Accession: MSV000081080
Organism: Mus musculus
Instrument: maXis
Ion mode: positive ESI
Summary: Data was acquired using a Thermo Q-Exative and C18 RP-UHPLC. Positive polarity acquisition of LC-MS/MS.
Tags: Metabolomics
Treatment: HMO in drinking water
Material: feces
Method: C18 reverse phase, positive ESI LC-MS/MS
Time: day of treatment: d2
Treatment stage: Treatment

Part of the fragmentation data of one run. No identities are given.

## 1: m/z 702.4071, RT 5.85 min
	(116.070,39)
	(158.119,26)
	(229.155,43)
	(243.151,25)
	(287.176,119)
	(315.171,31)
	(333.182,1000)
	(334.184,216)
	(335.186,28)
	(361.175,30)
	(446.266,37)
	(474.259,105)
	(475.261,35)
	(587.342,51)

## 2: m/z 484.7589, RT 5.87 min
	(116.070,1000)
	(287.175,839)
	(288.175,620)
	(313.189,577)
	(320.909,562)
	(327.322,620)
	(333.241,942)
	(375.189,569)
	(392.086,577)
	(428.273,591)
	(445.290,628)
	(448.034,642)
	(462.310,584)
	(478.205,642)

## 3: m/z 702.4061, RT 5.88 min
	(116.070,35)
	(169.133,29)
	(199.183,23)
	(229.155,43)
	(287.175,124)
	(288.178,21)
	(315.169,33)
	(333.181,1000)
	(334.185,194)
	(361.175,32)
	(446.265,51)
	(474.258,92)
	(475.266,26)
	(587.343,51)

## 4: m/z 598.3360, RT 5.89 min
	(86.098,73)
	(146.059,65)
	(159.116,69)
	(162.056,1000)
	(163.059,68)
	(173.129,60)
	(190.050,555)
	(191.052,97)
	(208.061,504)
	(286.141,93)
	(355.261,413)
	(356.265,89)
	(446.169,81)
	(549.292,61)

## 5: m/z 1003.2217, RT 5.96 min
	(89.070,291)
	(129.102,735)
	(200.100,300)
	(203.102,350)
	(231.080,511)
	(244.092,220)
	(248.107,200)
	(284.154,235)
	(315.131,341)
	(458.147,270)
	(474.163,1000)
	(475.165,378)
	(587.249,463)
	(806.087,226)

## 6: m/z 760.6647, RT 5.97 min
	(86.095,294)
	(129.101,1000)
	(183.113,262)
	(187.145,502)
	(199.181,306)
	(201.120,519)
	(231.082,549)
	(248.106,299)
	(286.142,344)
	(315.132,255)
	(341.124,432)
	(456.160,257)
	(474.162,472)
	(512.263,323)

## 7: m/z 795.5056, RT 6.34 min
	(110.070,113)
	(120.080,151)
	(159.090,203)
	(166.050,121)
	(191.919,128)
	(209.173,120)
	(272.131,168)
	(474.325,123)
	(521.828,128)
	(559.725,121)
	(560.699,159)
	(595.230,118)
	(641.206,114)
	(795.505,1000)

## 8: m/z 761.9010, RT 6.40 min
	(86.094,748)
	(129.101,1000)
	(173.128,390)
	(187.147,558)
	(201.123,637)
	(231.079,843)
	(244.092,672)
	(248.103,439)
	(284.164,489)
	(286.140,401)
	(298.104,508)
	(316.149,841)
	(456.152,397)
	(474.164,466)

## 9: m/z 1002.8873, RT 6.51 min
	(159.092,218)
	(200.103,294)
	(231.079,464)
	(244.092,400)
	(248.107,314)
	(298.105,300)
	(315.127,249)
	(456.152,219)
	(457.143,204)
	(474.165,1000)
	(475.165,264)
	(559.247,239)
	(587.248,459)
	(1002.884,207)

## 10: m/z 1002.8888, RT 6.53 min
	(129.102,410)
	(185.131,172)
	(231.080,677)
	(244.094,389)
	(248.105,275)
	(298.104,182)
	(315.134,518)
	(341.130,184)
	(456.151,184)
	(474.164,1000)
	(475.172,208)
	(587.248,340)
	(588.249,169)
	(1002.875,173)

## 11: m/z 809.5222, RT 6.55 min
	(129.067,37)
	(129.103,56)
	(136.071,34)
	(157.136,35)
	(173.129,34)
	(201.121,36)
	(329.179,35)
	(511.352,45)
	(517.722,34)
	(573.720,45)
	(592.474,33)
	(737.507,78)
	(738.501,61)
	(809.525,1000)

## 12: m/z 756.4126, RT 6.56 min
	(84.082,356)
	(86.095,391)
	(129.103,760)
	(159.092,379)
	(201.124,1000)
	(213.068,369)
	(229.119,861)
	(231.080,863)
	(244.093,543)
	(266.148,359)
	(286.140,573)
	(315.130,356)
	(456.153,311)
	(474.166,366)

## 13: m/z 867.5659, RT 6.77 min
	(129.102,52)
	(130.070,61)
	(130.104,55)
	(131.112,55)
	(137.025,52)
	(199.085,55)
	(272.177,57)
	(338.202,88)
	(521.942,52)
	(587.256,56)
	(663.833,57)
	(669.078,55)
	(795.536,103)
	(867.563,1000)

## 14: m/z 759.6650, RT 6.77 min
	(86.095,488)
	(129.102,844)
	(159.089,379)
	(199.179,488)
	(200.104,399)
	(201.124,1000)
	(229.118,717)
	(231.080,885)
	(244.092,617)
	(248.109,566)
	(298.101,488)
	(359.140,350)
	(456.151,482)
	(474.165,491)

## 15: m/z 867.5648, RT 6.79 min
	(86.096,76)
	(227.058,50)
	(308.181,48)
	(459.532,57)
	(546.305,48)
	(548.728,50)
	(563.811,52)
	(608.766,52)
	(612.013,47)
	(693.921,48)
	(694.523,51)
	(746.652,52)
	(814.411,50)
	(867.564,1000)

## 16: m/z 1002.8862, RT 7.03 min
	(129.101,295)
	(200.104,192)
	(213.069,306)
	(231.079,513)
	(244.093,517)
	(315.182,189)
	(341.127,189)
	(359.138,263)
	(376.256,206)
	(456.152,530)
	(457.142,486)
	(474.165,1000)
	(475.167,349)
	(587.253,827)

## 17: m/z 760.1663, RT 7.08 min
	(86.094,463)
	(129.102,528)
	(187.144,528)
	(229.117,652)
	(230.149,361)
	(231.081,1000)
	(244.093,629)
	(284.158,321)
	(298.099,346)
	(315.130,352)
	(359.134,419)
	(429.147,317)
	(456.150,526)
	(474.169,457)

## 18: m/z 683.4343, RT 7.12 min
	(113.018,37)
	(136.073,54)
	(259.118,37)
	(279.245,35)
	(294.107,37)
	(301.932,36)
	(327.664,39)
	(358.796,41)
	(483.252,37)
	(608.742,40)
	(623.973,41)
	(664.034,40)
	(679.930,52)
	(683.433,1000)

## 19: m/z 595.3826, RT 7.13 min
	(86.097,38)
	(129.099,50)
	(161.093,43)
	(187.150,37)
	(198.085,54)
	(244.103,44)
	(275.210,36)
	(301.140,89)
	(347.167,35)
	(357.171,37)
	(400.668,37)
	(556.371,46)
	(562.858,41)
	(595.380,1000)

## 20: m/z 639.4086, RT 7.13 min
	(149.131,33)
	(271.087,34)
	(315.193,60)
	(338.903,39)
	(339.221,78)
	(357.232,37)
	(358.231,33)
	(375.239,45)
	(395.354,33)
	(525.395,36)
	(601.381,36)
	(635.406,46)
	(635.913,73)
	(639.408,1000)

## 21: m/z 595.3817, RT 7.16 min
	(84.045,40)
	(86.096,65)
	(104.068,40)
	(201.126,40)
	(227.067,50)
	(243.144,52)
	(301.139,56)
	(319.223,53)
	(339.210,48)
	(383.230,53)
	(443.249,51)
	(562.851,47)
	(576.920,40)
	(595.381,1000)

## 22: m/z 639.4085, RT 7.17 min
	(116.150,103)
	(301.145,81)
	(321.208,187)
	(327.002,87)
	(339.220,397)
	(340.228,81)
	(355.221,105)
	(357.231,583)
	(358.230,229)
	(375.240,269)
	(376.242,83)
	(635.900,191)
	(636.902,93)
	(639.409,1000)

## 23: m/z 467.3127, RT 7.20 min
	(164.150,99)
	(182.101,97)
	(317.239,263)
	(318.250,128)
	(339.223,259)
	(351.255,134)
	(358.172,93)
	(362.227,156)
	(385.164,115)
	(387.323,110)
	(393.197,180)
	(411.246,110)
	(464.309,139)
	(467.313,1000)

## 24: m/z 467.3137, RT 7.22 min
	(130.052,138)
	(168.147,121)
	(172.010,125)
	(225.163,138)
	(233.142,116)
	(265.949,113)
	(317.243,281)
	(339.219,261)
	(393.192,136)
	(403.181,153)
	(409.184,113)
	(420.831,123)
	(464.303,171)
	(467.313,1000)

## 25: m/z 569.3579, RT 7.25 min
	(95.095,126)
	(170.050,92)
	(181.094,91)
	(301.141,264)
	(321.073,101)
	(339.221,135)
	(363.010,103)
	(482.588,106)
	(502.970,110)
	(521.139,104)
	(521.257,100)
	(533.344,116)
	(553.372,95)
	(569.356,1000)

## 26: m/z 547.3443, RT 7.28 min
	(99.093,132)
	(107.089,112)
	(150.080,136)
	(202.106,124)
	(207.102,112)
	(294.155,117)
	(308.925,117)
	(323.251,171)
	(345.237,151)
	(362.859,124)
	(373.866,120)
	(403.135,117)
	(518.336,130)
	(547.346,1000)

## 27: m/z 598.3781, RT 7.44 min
	(86.095,166)
	(101.071,136)
	(129.102,184)
	(173.122,129)
	(175.135,135)
	(184.108,183)
	(219.060,140)
	(273.152,133)
	(321.247,168)
	(355.182,190)
	(446.163,155)
	(562.364,234)
	(595.386,262)
	(598.377,1000)

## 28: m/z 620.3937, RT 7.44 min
	(274.939,164)
	(289.946,154)
	(311.261,150)
	(321.242,295)
	(331.953,146)
	(351.963,154)
	(393.975,149)
	(394.974,149)
	(413.982,183)
	(475.996,148)
	(477.992,314)
	(540.003,479)
	(558.016,402)
	(620.392,1000)

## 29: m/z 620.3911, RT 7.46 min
	(158.963,118)
	(321.238,243)
	(343.219,134)
	(351.957,123)
	(373.970,129)
	(389.866,118)
	(393.965,117)
	(413.979,177)
	(415.972,192)
	(477.987,168)
	(540.004,402)
	(558.015,127)
	(591.390,129)
	(620.388,1000)

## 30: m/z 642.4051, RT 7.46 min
	(102.068,106)
	(115.086,93)
	(277.219,109)
	(300.193,92)
	(314.196,101)
	(343.217,119)
	(399.876,105)
	(517.342,98)
	(606.390,147)
	(613.297,112)
	(613.904,96)
	(614.412,127)
	(639.404,146)
	(642.402,1000)

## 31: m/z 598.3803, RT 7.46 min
	(177.073,130)
	(244.086,133)
	(251.113,110)
	(286.163,140)
	(321.241,151)
	(331.144,119)
	(355.222,140)
	(357.178,128)
	(446.169,111)
	(538.739,110)
	(558.424,107)
	(562.378,107)
	(569.426,110)
	(598.378,1000)

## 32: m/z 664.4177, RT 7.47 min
	(117.082,119)
	(129.106,116)
	(213.061,114)
	(248.211,123)
	(336.182,123)
	(344.898,112)
	(391.006,116)
	(416.848,143)
	(451.280,152)
	(467.836,112)
	(535.753,112)
	(590.275,121)
	(635.409,112)
	(664.421,1000)

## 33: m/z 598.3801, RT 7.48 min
	(84.080,145)
	(97.063,69)
	(129.102,165)
	(133.103,67)
	(172.120,64)
	(189.088,65)
	(229.124,63)
	(271.145,64)
	(301.138,105)
	(367.695,66)
	(396.809,67)
	(562.372,96)
	(569.379,152)
	(598.378,1000)

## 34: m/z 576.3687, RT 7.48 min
	(115.079,110)
	(188.091,109)
	(206.097,107)
	(223.065,97)
	(242.149,114)
	(297.240,186)
	(301.136,177)
	(305.175,93)
	(311.253,134)
	(327.905,96)
	(379.309,96)
	(487.816,93)
	(540.842,99)
	(576.366,1000)

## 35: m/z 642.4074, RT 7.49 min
	(84.019,135)
	(115.079,133)
	(129.101,139)
	(229.085,131)
	(249.098,129)
	(279.234,146)
	(294.878,129)
	(331.229,146)
	(343.223,230)
	(365.137,141)
	(392.245,160)
	(613.410,148)
	(613.929,141)
	(642.403,1000)

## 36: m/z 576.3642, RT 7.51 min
	(108.087,68)
	(120.082,78)
	(129.099,89)
	(147.116,72)
	(149.829,89)
	(157.131,106)
	(185.987,84)
	(248.092,72)
	(301.140,168)
	(302.156,98)
	(311.260,70)
	(317.157,89)
	(355.235,88)
	(576.363,1000)

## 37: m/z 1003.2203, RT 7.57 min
	(129.102,281)
	(159.090,374)
	(200.103,574)
	(231.080,850)
	(244.096,411)
	(248.109,348)
	(341.126,257)
	(359.139,295)
	(429.142,283)
	(456.149,538)
	(474.166,1000)
	(475.162,297)
	(587.250,344)
	(588.257,268)

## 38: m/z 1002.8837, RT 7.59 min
	(129.103,302)
	(200.104,353)
	(231.081,616)
	(244.091,662)
	(298.105,382)
	(315.132,365)
	(359.142,293)
	(456.154,358)
	(474.165,1000)
	(475.167,389)
	(559.253,251)
	(587.250,516)
	(588.256,293)
	(700.327,353)

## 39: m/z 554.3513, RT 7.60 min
	(113.113,105)
	(118.093,105)
	(136.064,108)
	(155.007,100)
	(242.194,106)
	(271.100,120)
	(271.938,136)
	(343.218,102)
	(494.345,108)
	(525.345,205)
	(525.386,131)
	(526.052,97)
	(551.399,105)
	(554.353,1000)

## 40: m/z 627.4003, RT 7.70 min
	(83.087,41)
	(108.085,41)
	(109.084,47)
	(135.119,38)
	(187.147,37)
	(273.182,38)
	(291.098,37)
	(303.144,40)
	(355.059,45)
	(355.167,42)
	(390.849,38)
	(453.750,43)
	(598.911,45)
	(627.400,1000)

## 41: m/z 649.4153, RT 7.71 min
	(87.046,66)
	(103.042,56)
	(107.083,55)
	(115.073,57)
	(325.218,60)
	(335.252,166)
	(381.935,58)
	(499.294,66)
	(560.752,55)
	(562.335,58)
	(579.329,97)
	(620.405,71)
	(620.911,104)
	(649.415,1000)

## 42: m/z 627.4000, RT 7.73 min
	(63.002,50)
	(108.083,41)
	(173.084,46)
	(301.142,57)
	(331.226,56)
	(341.239,50)
	(352.296,40)
	(482.343,43)
	(524.180,39)
	(598.393,40)
	(598.896,45)
	(624.034,88)
	(624.371,53)
	(627.399,1000)

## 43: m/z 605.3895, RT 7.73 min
	(108.089,87)
	(117.089,84)
	(165.089,143)
	(293.154,80)
	(313.200,98)
	(331.225,200)
	(334.857,80)
	(337.204,112)
	(345.187,83)
	(403.139,78)
	(576.377,92)
	(576.438,79)
	(576.868,83)
	(605.388,1000)

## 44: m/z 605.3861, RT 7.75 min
	(99.081,119)
	(103.040,54)
	(165.091,71)
	(245.076,53)
	(297.238,53)
	(305.243,60)
	(317.152,77)
	(331.222,108)
	(335.250,52)
	(375.194,75)
	(442.899,55)
	(471.352,82)
	(576.391,54)
	(605.386,1000)

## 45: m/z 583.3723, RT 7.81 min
	(175.093,100)
	(178.004,93)
	(252.792,99)
	(254.153,109)
	(301.139,153)
	(303.229,115)
	(331.226,104)
	(338.862,94)
	(449.817,115)
	(494.279,99)
	(528.005,91)
	(554.873,113)
	(577.871,104)
	(583.375,1000)

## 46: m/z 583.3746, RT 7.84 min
	(97.109,109)
	(117.058,116)
	(163.146,115)
	(164.110,86)
	(186.123,89)
	(218.937,98)
	(324.921,91)
	(432.142,90)
	(523.074,98)
	(554.373,121)
	(554.870,164)
	(559.026,90)
	(580.382,91)
	(583.376,1000)

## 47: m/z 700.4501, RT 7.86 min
	(87.044,205)
	(103.079,103)
	(115.079,110)
	(117.089,89)
	(144.070,84)
	(175.038,87)
	(264.069,83)
	(327.226,104)
	(363.191,87)
	(373.228,275)
	(482.951,97)
	(664.440,113)
	(671.448,166)
	(700.447,1000)

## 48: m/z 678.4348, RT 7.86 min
	(108.087,109)
	(183.117,106)
	(255.060,137)
	(305.245,111)
	(351.249,246)
	(352.257,139)
	(393.195,82)
	(525.200,84)
	(574.874,87)
	(609.380,132)
	(612.146,89)
	(621.428,84)
	(643.424,80)
	(678.433,1000)

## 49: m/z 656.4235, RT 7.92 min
	(108.085,70)
	(120.080,36)
	(305.257,37)
	(314.207,34)
	(327.226,43)
	(329.209,33)
	(351.252,48)
	(353.264,71)
	(361.248,38)
	(385.227,36)
	(458.817,34)
	(627.928,45)
	(628.926,60)
	(656.420,1000)

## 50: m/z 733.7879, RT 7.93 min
	(86.098,770)
	(87.098,367)
	(129.103,1000)
	(147.111,475)
	(197.163,397)
	(218.149,512)
	(254.150,445)
	(316.166,383)
	(344.163,957)
	(345.165,389)
	(353.224,394)
	(443.232,453)
	(626.426,399)
	(687.449,389)

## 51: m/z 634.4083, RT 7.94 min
	(101.096,53)
	(121.102,49)
	(163.005,47)
	(301.143,97)
	(317.163,54)
	(373.225,57)
	(433.239,93)
	(459.255,47)
	(572.203,47)
	(598.384,64)
	(605.401,89)
	(605.910,76)
	(631.389,51)
	(634.409,1000)

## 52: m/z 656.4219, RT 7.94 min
	(117.089,84)
	(139.112,43)
	(152.142,49)
	(153.122,44)
	(200.178,48)
	(223.915,43)
	(283.260,51)
	(326.877,44)
	(327.227,84)
	(351.251,54)
	(419.220,55)
	(627.413,60)
	(627.924,44)
	(656.420,1000)

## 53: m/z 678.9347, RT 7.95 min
	(108.087,166)
	(131.069,193)
	(135.083,171)
	(272.929,164)
	(283.112,166)
	(351.253,498)
	(352.255,171)
	(359.267,179)
	(477.310,179)
	(546.803,193)
	(618.706,216)
	(642.390,166)
	(649.446,298)
	(678.937,1000)

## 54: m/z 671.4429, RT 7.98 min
	(87.048,148)
	(153.093,110)
	(211.107,113)
	(286.059,112)
	(345.201,113)
	(351.244,126)
	(356.206,112)
	(483.313,126)
	(541.839,126)
	(634.406,422)
	(634.909,251)
	(635.907,113)
	(668.403,167)
	(671.442,1000)

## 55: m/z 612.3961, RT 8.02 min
	(103.888,89)
	(117.097,80)
	(130.912,81)
	(283.149,93)
	(287.086,92)
	(333.241,150)
	(343.221,195)
	(363.784,94)
	(427.411,85)
	(435.782,80)
	(487.325,106)
	(583.404,123)
	(607.262,96)
	(612.396,1000)

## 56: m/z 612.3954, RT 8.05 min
	(163.095,80)
	(186.112,75)
	(301.142,144)
	(310.672,117)
	(327.233,128)
	(328.860,86)
	(333.243,109)
	(371.257,85)
	(395.109,76)
	(398.249,80)
	(569.201,75)
	(574.883,75)
	(583.379,89)
	(612.396,1000)

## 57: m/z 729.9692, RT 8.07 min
	(86.095,74)
	(120.079,116)
	(129.104,114)
	(147.107,84)
	(218.149,115)
	(231.082,158)
	(242.186,69)
	(316.175,137)
	(333.153,77)
	(344.164,156)
	(372.231,98)
	(468.444,72)
	(651.452,70)
	(729.967,1000)

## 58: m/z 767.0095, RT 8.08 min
	(80.947,148)
	(97.025,146)
	(117.096,127)
	(217.085,136)
	(310.217,121)
	(322.857,161)
	(327.992,130)
	(400.836,127)
	(450.821,195)
	(463.316,168)
	(645.408,125)
	(730.972,148)
	(765.487,204)
	(767.007,1000)

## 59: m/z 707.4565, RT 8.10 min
	(107.046,41)
	(108.085,43)
	(114.092,51)
	(117.091,108)
	(195.144,42)
	(199.141,42)
	(460.845,43)
	(505.171,41)
	(513.160,42)
	(674.417,41)
	(677.358,55)
	(678.455,49)
	(699.510,43)
	(707.453,1000)

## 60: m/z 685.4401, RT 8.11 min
	(117.096,34)
	(137.107,38)
	(177.034,34)
	(191.029,34)
	(211.876,34)
	(295.203,40)
	(299.299,36)
	(322.863,36)
	(331.207,42)
	(371.240,36)
	(373.228,42)
	(491.331,43)
	(649.426,35)
	(685.440,1000)

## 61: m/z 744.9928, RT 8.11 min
	(117.090,128)
	(131.070,130)
	(175.096,110)
	(240.970,126)
	(363.204,119)
	(420.820,158)
	(532.280,112)
	(545.246,124)
	(621.695,126)
	(706.673,126)
	(707.490,114)
	(742.232,117)
	(743.447,123)
	(744.994,1000)

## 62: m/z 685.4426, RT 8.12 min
	(87.040,27)
	(108.085,32)
	(115.076,26)
	(128.071,26)
	(133.087,31)
	(176.144,31)
	(253.193,31)
	(303.135,29)
	(361.187,33)
	(389.256,38)
	(506.330,26)
	(656.430,76)
	(657.493,26)
	(685.443,1000)

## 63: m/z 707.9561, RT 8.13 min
	(115.074,83)
	(330.994,73)
	(339.215,75)
	(346.273,76)
	(351.274,78)
	(364.288,74)
	(503.291,74)
	(551.358,87)
	(671.442,75)
	(678.452,130)
	(678.951,172)
	(679.989,104)
	(704.651,77)
	(707.955,1000)

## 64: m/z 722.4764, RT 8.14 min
	(103.077,56)
	(115.075,89)
	(182.058,53)
	(309.223,58)
	(327.233,68)
	(407.252,67)
	(408.252,66)
	(425.764,61)
	(429.295,56)
	(685.442,79)
	(685.946,59)
	(718.936,56)
	(718.979,54)
	(722.474,1000)

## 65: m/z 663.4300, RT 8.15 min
	(115.075,49)
	(117.093,36)
	(157.113,57)
	(186.126,32)
	(203.102,37)
	(338.289,36)
	(351.247,44)
	(375.211,42)
	(405.249,35)
	(607.404,34)
	(615.367,34)
	(634.433,36)
	(634.923,49)
	(663.427,1000)

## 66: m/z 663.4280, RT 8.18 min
	(117.089,61)
	(133.064,39)
	(175.118,42)
	(186.153,42)
	(200.026,43)
	(213.168,40)
	(272.276,38)
	(317.158,41)
	(349.670,40)
	(375.194,39)
	(487.280,40)
	(572.416,42)
	(634.940,42)
	(663.428,1000)

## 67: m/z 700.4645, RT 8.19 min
	(99.046,120)
	(108.081,109)
	(133.082,109)
	(327.223,130)
	(382.837,118)
	(438.850,115)
	(562.985,130)
	(626.039,123)
	(640.406,118)
	(662.774,133)
	(663.429,254)
	(663.933,160)
	(696.941,113)
	(700.462,1000)

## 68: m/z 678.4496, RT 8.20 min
	(89.059,89)
	(185.928,97)
	(233.171,76)
	(339.231,83)
	(350.273,78)
	(403.319,75)
	(409.249,80)
	(426.236,93)
	(429.835,87)
	(483.309,75)
	(608.335,94)
	(620.294,75)
	(675.422,111)
	(678.457,1000)

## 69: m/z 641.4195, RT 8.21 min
	(99.082,74)
	(108.082,70)
	(117.092,97)
	(121.043,62)
	(218.143,64)
	(313.206,71)
	(339.252,97)
	(365.131,97)
	(411.254,81)
	(603.418,65)
	(612.423,63)
	(612.914,127)
	(639.412,132)
	(641.414,1000)

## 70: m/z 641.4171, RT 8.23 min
	(117.052,65)
	(144.075,74)
	(208.065,66)
	(237.110,64)
	(313.260,65)
	(346.196,68)
	(389.698,67)
	(448.848,65)
	(535.202,65)
	(603.399,65)
	(605.119,65)
	(612.416,103)
	(612.892,65)
	(641.416,1000)

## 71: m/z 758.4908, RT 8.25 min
	(87.098,74)
	(101.076,85)
	(115.077,103)
	(117.089,75)
	(125.112,71)
	(231.080,159)
	(244.089,84)
	(298.103,100)
	(337.105,89)
	(391.037,73)
	(430.243,75)
	(456.152,92)
	(587.249,100)
	(758.489,1000)

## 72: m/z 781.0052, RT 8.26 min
	(108.089,105)
	(157.096,94)
	(186.131,92)
	(283.979,99)
	(337.102,92)
	(352.826,92)
	(385.249,111)
	(627.987,121)
	(701.957,102)
	(717.224,103)
	(750.662,107)
	(751.990,145)
	(774.486,101)
	(781.005,1000)

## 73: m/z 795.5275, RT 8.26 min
	(99.080,112)
	(117.093,189)
	(157.131,96)
	(179.011,91)
	(201.102,92)
	(226.155,90)
	(389.250,101)
	(421.232,117)
	(614.637,121)
	(667.410,102)
	(712.409,96)
	(758.509,121)
	(793.451,196)
	(795.527,1000)

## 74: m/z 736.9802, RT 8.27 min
	(86.096,213)
	(157.133,218)
	(175.133,209)
	(218.148,168)
	(229.117,246)
	(231.080,136)
	(242.188,171)
	(258.146,133)
	(316.167,167)
	(344.162,186)
	(365.220,150)
	(385.262,143)
	(413.235,138)
	(736.976,1000)

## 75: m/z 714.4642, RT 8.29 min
	(115.077,58)
	(117.095,62)
	(186.123,73)
	(211.118,63)
	(249.076,60)
	(278.906,82)
	(380.863,58)
	(438.194,59)
	(461.173,68)
	(660.284,90)
	(685.474,60)
	(692.403,72)
	(711.420,127)
	(714.462,1000)

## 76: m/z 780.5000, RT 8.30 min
	(108.083,119)
	(131.069,130)
	(144.103,125)
	(175.127,117)
	(273.126,121)
	(318.211,130)
	(420.827,123)
	(442.234,125)
	(447.294,132)
	(461.942,123)
	(603.436,119)
	(708.957,119)
	(777.455,126)
	(780.504,1000)

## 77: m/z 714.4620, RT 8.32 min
	(99.085,39)
	(103.040,39)
	(134.019,33)
	(146.001,40)
	(165.073,33)
	(186.125,33)
	(275.180,38)
	(313.207,33)
	(327.225,46)
	(389.255,44)
	(447.284,35)
	(685.457,34)
	(711.426,55)
	(714.463,1000)

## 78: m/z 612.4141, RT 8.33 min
	(99.082,38)
	(124.082,46)
	(333.278,50)
	(334.272,45)
	(335.259,71)
	(336.269,45)
	(389.249,58)
	(390.252,57)
	(437.827,41)
	(447.299,43)
	(542.327,40)
	(564.857,37)
	(609.916,37)
	(612.413,1000)

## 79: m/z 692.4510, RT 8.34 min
	(101.096,32)
	(108.084,35)
	(117.091,48)
	(175.136,52)
	(318.163,30)
	(319.149,31)
	(375.191,44)
	(465.463,33)
	(487.321,34)
	(538.772,47)
	(659.382,33)
	(663.969,54)
	(689.458,33)
	(692.451,1000)

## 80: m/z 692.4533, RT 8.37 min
	(68.921,51)
	(104.046,52)
	(108.086,81)
	(117.093,53)
	(157.126,49)
	(212.845,68)
	(240.133,52)
	(365.239,52)
	(373.235,83)
	(375.200,49)
	(491.338,52)
	(598.800,51)
	(663.445,122)
	(692.451,1000)

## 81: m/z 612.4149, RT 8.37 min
	(102.069,103)
	(105.022,79)
	(132.085,82)
	(193.020,78)
	(283.153,76)
	(313.189,127)
	(327.236,99)
	(335.251,118)
	(371.240,81)
	(372.198,72)
	(429.285,75)
	(557.041,79)
	(593.888,78)
	(612.418,1000)

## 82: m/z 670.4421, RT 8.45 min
	(117.096,46)
	(213.793,91)
	(244.171,45)
	(327.235,48)
	(327.261,61)
	(349.247,46)
	(395.097,56)
	(427.161,64)
	(610.069,47)
	(610.745,64)
	(641.439,103)
	(641.950,99)
	(667.407,49)
	(670.443,1000)

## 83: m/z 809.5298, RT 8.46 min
	(103.042,95)
	(114.153,93)
	(175.135,142)
	(232.282,88)
	(240.918,84)
	(332.218,109)
	(605.770,95)
	(608.778,84)
	(691.475,91)
	(780.520,125)
	(807.011,86)
	(807.509,113)
	(808.010,96)
	(809.532,1000)

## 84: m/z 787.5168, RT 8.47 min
	(99.080,92)
	(116.083,57)
	(117.055,64)
	(117.092,107)
	(177.031,69)
	(234.179,58)
	(291.220,60)
	(297.167,56)
	(348.218,64)
	(406.332,68)
	(416.204,63)
	(603.374,58)
	(755.464,56)
	(787.518,1000)

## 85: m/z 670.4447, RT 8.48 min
	(117.095,63)
	(227.040,76)
	(251.015,65)
	(373.190,66)
	(447.260,107)
	(482.313,65)
	(505.338,68)
	(518.357,63)
	(527.380,67)
	(610.085,86)
	(634.417,70)
	(641.439,80)
	(667.413,114)
	(670.444,1000)

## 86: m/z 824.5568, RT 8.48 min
	(117.093,104)
	(157.102,104)
	(166.129,127)
	(175.133,183)
	(259.120,117)
	(271.238,104)
	(274.234,113)
	(302.211,153)
	(408.361,106)
	(418.254,106)
	(435.235,108)
	(581.360,120)
	(797.388,113)
	(824.561,1000)

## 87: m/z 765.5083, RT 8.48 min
	(108.082,41)
	(156.960,62)
	(175.133,81)
	(177.118,51)
	(199.085,46)
	(221.009,46)
	(234.115,42)
	(270.111,49)
	(493.307,65)
	(505.359,48)
	(715.337,48)
	(738.831,51)
	(763.538,59)
	(765.505,1000)

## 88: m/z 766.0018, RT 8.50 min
	(115.075,116)
	(117.095,101)
	(131.073,57)
	(153.092,63)
	(175.010,68)
	(282.171,62)
	(375.247,75)
	(405.208,61)
	(437.183,70)
	(589.343,62)
	(611.226,65)
	(636.374,59)
	(729.012,59)
	(766.004,1000)

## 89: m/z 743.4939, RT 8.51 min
	(115.074,41)
	(194.996,41)
	(291.222,65)
	(313.237,44)
	(349.268,42)
	(361.207,41)
	(477.270,64)
	(659.024,41)
	(683.831,43)
	(715.002,48)
	(735.710,51)
	(738.187,44)
	(741.472,51)
	(743.489,1000)

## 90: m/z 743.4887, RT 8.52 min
	(103.037,48)
	(115.075,49)
	(117.092,50)
	(136.063,51)
	(196.019,39)
	(320.865,34)
	(331.221,57)
	(332.235,38)
	(389.240,52)
	(419.223,59)
	(707.466,35)
	(714.977,38)
	(741.710,35)
	(743.487,1000)

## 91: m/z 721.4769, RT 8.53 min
	(103.039,78)
	(117.090,26)
	(161.086,27)
	(237.154,33)
	(283.090,26)
	(317.165,29)
	(406.336,61)
	(437.206,39)
	(445.273,37)
	(492.294,28)
	(525.923,33)
	(612.903,31)
	(692.979,41)
	(721.476,1000)
